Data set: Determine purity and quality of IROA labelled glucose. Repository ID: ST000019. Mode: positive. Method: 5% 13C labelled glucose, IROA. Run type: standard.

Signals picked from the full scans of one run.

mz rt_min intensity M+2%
116.524 7.43 1.3e5 -
208.100 7.44 4.6e5 -
250.201 7.44 2.3e5 -
99.014 7.45 4.1e5 -
126.990 7.45 1.5e5 -
142.039 7.46 1.4e5 -
171.006 7.47 1.5e5 -
88.085 7.47 1.3e5 -
151.089 7.47 1.3e5 -
177.127 7.47 1.3e5 -
207.066 7.48 1.7e5 -
90.009 7.48 1.3e5 -
137.090 7.48 1.4e5 -
112.076 7.49 1.4e5 -
205.144 7.49 2.2e5 -
136.112 7.49 1.3e5 -
153.055 7.50 4.2e5 -
152.115 7.51 1.5e5 -
146.063 7.51 2.7e5 -
156.552 7.51 1.6e5 -
136.105 7.51 1.4e5 -
128.043 7.52 1.4e5 -
97.102 7.53 1.4e5 -
273.254 7.54 3.3e5 -
154.061 7.54 1.3e5 -
163.097 7.54 1.3e5 -
145.142 7.54 1.3e5 -
153.547 7.54 5.9e5 -
193.100 7.54 1.3e5 -
88.079 7.54 1.3e5 -
119.014 7.54 1.3e5 -
155.070 7.55 1.7e5 -
166.991 7.55 1.4e5 -
151.065 7.55 1.3e5 -
145.086 7.55 1.3e5 -
88.510 7.55 1.3e5 -
123.049 7.56 1.0e6 -
253.143 7.57 1.5e5 -
217.159 7.57 1.4e5 -
90.009 7.57 1.4e5 -
